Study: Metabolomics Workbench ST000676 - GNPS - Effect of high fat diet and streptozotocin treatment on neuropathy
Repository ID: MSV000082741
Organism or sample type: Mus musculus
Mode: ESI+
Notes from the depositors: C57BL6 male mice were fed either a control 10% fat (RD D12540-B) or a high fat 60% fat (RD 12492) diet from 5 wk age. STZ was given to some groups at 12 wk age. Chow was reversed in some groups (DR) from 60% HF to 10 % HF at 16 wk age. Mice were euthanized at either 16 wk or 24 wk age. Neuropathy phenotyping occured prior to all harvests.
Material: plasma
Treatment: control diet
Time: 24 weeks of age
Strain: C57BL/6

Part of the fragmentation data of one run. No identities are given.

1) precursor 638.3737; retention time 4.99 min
509.186:16 565.248:21 621.311:100

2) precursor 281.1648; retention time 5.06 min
149.023:56 150.026:83 151.027:100 206.088:9 207.091:20 281.164:31

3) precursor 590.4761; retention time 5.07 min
175.145:4 199.155:5 334.235:13 352.252:26 352.273:4 366.268:4 367.335:92 383.330:10 385.346:74 555.425:8 555.444:26 572.472:14 573.451:41 590.479:100

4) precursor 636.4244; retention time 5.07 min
88.112:6 257.191:3 281.149:3 303.160:3 341.102:2 380.239:2 563.217:7 563.247:4 576.428:2 619.294:40 619.358:3 619.475:12 636.418:100

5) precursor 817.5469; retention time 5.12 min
163.111:4 179.106:4 219.174:15 364.187:3 470.230:6 526.293:7 576.269:5 582.354:3 632.336:12 688.398:42 744.456:18 800.524:13 817.554:100

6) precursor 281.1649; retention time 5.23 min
123.033:4 149.022:58 150.026:82 151.027:100 206.086:6 207.091:19 281.165:27

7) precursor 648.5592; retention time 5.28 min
337.252:13 355.263:61 373.275:73 391.281:100 613.522:5 631.519:10 631.546:5 648.557:56

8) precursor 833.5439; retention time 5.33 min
179.105:6 184.073:2 217.157:3 219.174:20 235.169:7 260.165:1 346.173:3 362.173:5 524.287:1 564.343:10 592.266:1 648.330:2 650.521:1 704.392:2 774.514:1 775.558:2 782.505:3 798.501:1 799.513:4 816.495:1 816.535:2 833.543:100

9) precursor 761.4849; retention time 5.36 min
179.105:4 184.073:6 219.174:100 550.491:27 576.274:5 632.331:37 688.398:38 702.566:5 703.563:23 744.458:26 761.482:92

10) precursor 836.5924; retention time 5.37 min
184.071:11 575.507:8 576.511:25 778.539:100 836.587:56

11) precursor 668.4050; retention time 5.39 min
159.079:8 215.142:6 231.076:6 253.124:8 539.252:10 595.320:74 623.356:7 651.382:100 668.413:28

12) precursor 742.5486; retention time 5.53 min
149.023:9 184.071:12 205.087:14 279.158:56 352.358:4 429.373:65 447.379:7 464.413:7 683.475:3 742.540:100
